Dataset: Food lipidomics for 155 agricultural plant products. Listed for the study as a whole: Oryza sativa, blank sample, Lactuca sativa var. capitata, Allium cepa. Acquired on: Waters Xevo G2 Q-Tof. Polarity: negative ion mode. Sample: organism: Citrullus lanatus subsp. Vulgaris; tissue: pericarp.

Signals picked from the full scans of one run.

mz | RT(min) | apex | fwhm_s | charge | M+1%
189.858 | 0.06 | 8.7e2 | 2 | - | -
168.886 | 0.09 | 9.1e2 | 1 | - | -
109.042 | 0.14 | 6.9e2 | 4 | - | -
187.858 | 0.14 | 8.8e2 | 3 | - | -
197.807 | 0.18 | 8.4e2 | 5 | - | -
176.843 | 0.22 | 1.2e3 | 2 | - | -
146.965 | 0.23 | 1.2e3 | 3 | - | -
464.140 | 0.23 | 3.0e3 | 6 | - | -
437.122 | 0.23 | 2.4e3 | 7 | - | -
772.227 | 0.23 | 1.1e3 | 3 | - | -
709.234 | 0.25 | 1.6e4 | 5 | 1 | 37
341.108 | 0.25 | 5.9e3 | 5 | 1 | 10
723.248 | 0.25 | 5.2e3 | 4 | - | -
215.032 | 0.25 | 2.9e3 | 5 | - | -
101.024 | 0.25 | 2.2e3 | 5 | - | -
417.142 | 0.25 | 1.3e3 | 6 | - | -
217.031 | 0.25 | 1.3e3 | 4 | - | -
295.103 | 0.25 | 1.2e3 | 5 | - | -
521.200 | 0.25 | 1.2e3 | 6 | - | -
478.160 | 0.25 | 1.1e3 | 7 | - | -
131.036 | 0.25 | 9.0e2 | 5 | - | -
739.242 | 0.25 | 6.7e2 | 6 | 1 | 48
447.150 | 0.27 | 1.5e4 | 5 | 1 | 27
173.009 | 0.27 | 8.7e3 | 5 | - | -
179.055 | 0.27 | 7.8e3 | 6 | 1 | 5
299.077 | 0.27 | 7.6e3 | 5 | 1 | 12
142.998 | 0.27 | 5.4e3 | 5 | - | -
461.164 | 0.27 | 4.9e3 | 5 | - | -
113.025 | 0.27 | 4.6e3 | 5 | 1 | 5
112.987 | 0.27 | 3.9e3 | 5 | - | -
174.088 | 0.27 | 3.1e3 | 5 | - | -
131.082 | 0.27 | 2.5e3 | 6 | - | -
143.035 | 0.27 | 2.4e3 | 6 | - | -
462.173 | 0.27 | 1.2e3 | 5 | - | -
129.018 | 0.27 | 1.2e3 | 6 | - | -
405.117 | 0.27 | 1.2e3 | 7 | - | -
131.035 | 0.27 | 8.5e2 | 6 | - | -
387.114 | 0.27 | 6.9e2 | 6 | - | -
367.106 | 0.30 | 6.4e3 | 4 | - | -
179.057 | 0.30 | 3.5e3 | 7 | 1 | 12
347.023 | 0.30 | 9.1e2 | 4 | - | -
154.061 | 0.30 | 7.1e2 | 6 | - | -
563.181 | 0.30 | 6.6e2 | 6 | - | -
439.116 | 0.31 | 1.2e3 | 7 | - | -
226.995 | 0.31 | 6.7e2 | 3 | - | -
133.053 | 0.31 | 6.7e2 | 3 | - | -
178.842 | 0.32 | 2.0e3 | 8 | - | -
176.843 | 0.32 | 1.6e3 | 3 | - | -
180.841 | 0.32 | 1.0e3 | 7 | - | -
447.094 | 0.32 | 9.7e2 | 7 | - | -
451.136 | 0.32 | 8.0e2 | 7 | - | -
377.085 | 0.32 | 7.3e2 | 3 | - | -
178.978 | 0.36 | 7.2e2 | 3 | - | -
109.041 | 0.38 | 7.8e2 | 3 | - | -
187.864 | 0.39 | 7.3e2 | 1 | - | -
176.844 | 0.45 | 7.9e2 | 7 | - | -
187.862 | 0.47 | 6.8e2 | 8 | - | -
197.810 | 0.48 | 1.1e3 | 4 | - | -
180.840 | 0.48 | 7.2e2 | 2 | - | -
197.808 | 0.52 | 9.8e2 | 5 | - | -
219.846 | 0.53 | 8.7e2 | 7 | - | -
195.813 | 0.53 | 7.1e2 | 4 | - | -
180.842 | 0.54 | 7.9e2 | 3 | - | -
219.847 | 0.57 | 8.8e2 | 2 | - | -
180.838 | 0.60 | 7.6e2 | 6 | - | -
221.842 | 0.62 | 1.0e3 | 4 | - | -
176.843 | 0.62 | 1.2e3 | 4 | - | -
176.845 | 0.64 | 8.8e2 | 4 | - | -
219.846 | 0.66 | 9.7e2 | 8 | - | -
197.807 | 0.70 | 9.5e2 | 10 | - | -
180.840 | 0.81 | 8.4e2 | 2 | - | -
164.833 | 0.82 | 7.5e2 | 2 | - | -
219.844 | 0.83 | 8.7e2 | 5 | - | -
221.839 | 0.83 | 8.2e2 | 2 | - | -
178.843 | 0.90 | 1.6e3 | 39 | - | -
744.011 | 0.91 | 1.1e3 | 10 | - | -
681.015 | 0.96 | 1.9e3 | 9 | 1 | 36
180.840 | 0.96 | 8.1e2 | 13 | - | -
195.808 | 1.04 | 8.5e2 | 3 | - | -
197.808 | 1.04 | 1.2e3 | 6 | - | -
255.821 | 1.05 | 6.6e2 | 2 | - | -
195.812 | 1.08 | 7.8e2 | 17 | - | -
221.847 | 1.09 | 6.8e2 | 1 | - | -
257.820 | 1.14 | 6.6e2 | 2 | - | -
197.811 | 1.16 | 7.4e2 | 2 | - | -
221.842 | 1.17 | 7.0e2 | 7 | - | -
197.809 | 1.18 | 7.9e2 | 3 | - | -
221.845 | 1.24 | 7.5e2 | 7 | - | -
176.844 | 1.28 | 9.8e2 | 21 | - | -
180.841 | 1.33 | 7.8e2 | 9 | - | -
221.845 | 1.33 | 7.0e2 | 2 | - | -
180.840 | 1.42 | 7.4e2 | 11 | - | -
221.844 | 1.44 | 8.3e2 | 3 | - | -
221.844 | 1.47 | 1.1e3 | 2 | - | -
195.812 | 1.48 | 9.2e2 | 14 | - | -
293.179 | 1.50 | 8.5e2 | 4 | - | -
176.844 | 1.51 | 1.1e3 | 12 | - | -
197.809 | 1.52 | 1.2e3 | 6 | - | -
255.823 | 1.52 | 8.5e2 | 5 | - | -
109.041 | 1.55 | 7.0e2 | 1 | - | -
325.185 | 1.55 | 1.0e3 | 4 | - | -
221.844 | 1.55 | 1.0e3 | 8 | - | -
197.808 | 1.56 | 1.2e3 | 2 | - | -
219.846 | 1.66 | 1.3e3 | 23 | - | -
221.843 | 1.67 | 9.8e2 | 20 | - | -
221.846 | 1.69 | 6.7e2 | 2 | - | -
195.813 | 1.73 | 7.7e2 | 15 | - | -
199.808 | 1.75 | 6.6e2 | 3 | - | -
197.809 | 1.78 | 1.2e3 | 11 | - | -
180.840 | 1.78 | 8.0e2 | 11 | - | -
109.041 | 1.78 | 6.9e2 | 6 | - | -
339.200 | 1.80 | 1.1e3 | 3 | 1 | 17
485.282 | 1.83 | 1.1e4 | 4 | 1 | 28
219.846 | 1.86 | 1.1e3 | 4 | - | -
219.847 | 1.95 | 1.1e3 | 4 | - | -
219.845 | 1.96 | 1.4e3 | 13 | - | -
197.808 | 1.99 | 1.2e3 | 8 | - | -
195.811 | 2.00 | 1.0e3 | 10 | - | -
109.041 | 2.05 | 7.8e2 | 9 | - | -
180.839 | 2.08 | 6.9e2 | 15 | - | -
199.806 | 2.14 | 7.5e2 | 3 | - | -
257.818 | 2.14 | 6.9e2 | 3 | - | -
176.843 | 2.15 | 1.2e3 | 24 | - | -
201.794 | 2.16 | 7.4e2 | 2 | - | -
109.041 | 2.17 | 7.5e2 | 8 | - | -
610.374 | 2.18 | 1.1e4 | 5 | 1 | 37
493.293 | 2.18 | 2.8e3 | 5 | 1 | 30
550.349 | 2.19 | 9.3e2 | 4 | - | -
627.363 | 2.19 | 7.0e2 | 3 | 1 | 56
600.341 | 2.20 | 9.1e2 | 5 | 1 | 28
176.844 | 2.21 | 9.8e2 | 4 | - | -
176.841 | 2.26 | 9.8e2 | 4 | - | -
195.810 | 2.27 | 1.0e3 | 8 | - | -
255.818 | 2.28 | 6.7e2 | 2 | - | -
176.843 | 2.29 | 1.1e3 | 28 | - | -
219.844 | 2.31 | 1.2e3 | 1 | - | -
109.041 | 2.31 | 6.7e2 | 2 | - | -
221.842 | 2.32 | 1.0e3 | 6 | - | -
610.378 | 2.35 | 1.0e3 | 2 | - | -
322.715 | 2.36 | 7.3e2 | 2 | - | -
221.840 | 2.37 | 1.1e3 | 5 | - | -
257.819 | 2.38 | 7.6e2 | 7 | - | -
178.842 | 2.41 | 1.8e3 | 77 | - | -
221.842 | 2.41 | 1.2e3 | 17 | - | -
438.058 | 2.41 | 8.8e2 | 4 | 1 | 19
277.217 | 2.42 | 1.3e4 | 3 | 1 | 19
197.808 | 2.44 | 1.4e3 | 17 | - | -
199.805 | 2.44 | 8.2e2 | 6 | - | -
255.825 | 2.45 | 8.8e2 | 3 | - | -
180.840 | 2.46 | 9.0e2 | 16 | - | -
109.041 | 2.48 | 8.8e2 | 5 | - | -
255.822 | 2.51 | 8.6e2 | 18 | - | -
257.820 | 2.51 | 7.1e2 | 2 | - | -
195.811 | 2.51 | 1.2e3 | 21 | - | -
100.933 | 2.59 | 9.1e2 | 5 | - | -
653.429 | 2.60 | 6.7e2 | 4 | - | -
199.806 | 2.61 | 9.3e2 | 3 | - | -
255.824 | 2.63 | 6.6e2 | 3 | - | -
197.810 | 2.64 | 9.2e2 | 7 | - | -
784.483 | 2.64 | 7.3e2 | 4 | - | -
257.821 | 2.65 | 8.1e2 | 7 | - | -
279.233 | 2.69 | 7.4e3 | 3 | 1 | 25
440.070 | 2.69 | 8.0e2 | 2 | - | -
180.837 | 2.70 | 9.3e2 | 5 | - | -
221.843 | 2.74 | 8.8e2 | 8 | - | -
195.810 | 2.76 | 1.1e3 | 6 | - | -
219.844 | 2.79 | 9.9e2 | 3 | - | -
255.823 | 2.79 | 8.2e2 | 11 | - | -
221.844 | 2.79 | 8.0e2 | 2 | - | -
761.480 | 2.79 | 9.4e2 | 2 | - | -
199.806 | 2.80 | 7.6e2 | 3 | - | -
760.476 | 2.82 | 2.1e3 | 3 | - | -
158.977 | 2.83 | 7.4e2 | 2 | - | -
180.840 | 2.87 | 9.8e2 | 15 | - | -
355.160 | 2.90 | 9.2e2 | 3 | - | -
221.841 | 2.90 | 8.1e2 | 11 | - | -
219.846 | 2.90 | 1.5e3 | 41 | - | -
257.819 | 2.90 | 8.2e2 | 6 | - | -
221.844 | 2.90 | 8.0e2 | 3 | - | -
255.233 | 2.91 | 6.8e3 | 2 | 1 | 17
176.844 | 2.92 | 1.4e3 | 7 | - | -
856.534 | 2.92 | 2.1e3 | 3 | 1 | 47
195.811 | 2.95 | 1.2e3 | 12 | - | -
109.041 | 2.96 | 7.9e2 | 7 | - | -
851.513 | 2.98 | 1.3e3 | 3 | - | -
835.523 | 2.99 | 1.0e3 | 2 | 1 | 40
617.406 | 3.00 | 3.7e3 | 3 | 1 | 42
281.249 | 3.00 | 1.2e3 | 3 | - | -
607.372 | 3.00 | 9.2e2 | 3 | - | -
158.974 | 3.03 | 7.3e2 | 3 | - | -
197.808 | 3.08 | 1.4e3 | 24 | - | -
858.549 | 3.10 | 2.9e3 | 3 | 1 | 51
257.822 | 3.11 | 6.6e2 | 6 | - | -
619.421 | 3.14 | 7.5e3 | 4 | 1 | 36
611.384 | 3.14 | 8.0e2 | 3 | - | -
609.395 | 3.15 | 2.0e3 | 4 | 1 | 50
109.041 | 3.19 | 7.7e2 | 13 | - | -
922.607 | 3.20 | 1.2e3 | 5 | - | -
199.806 | 3.22 | 6.9e2 | 4 | - | -
837.482 | 3.22 | 1.0e4 | 3 | 1 | 56
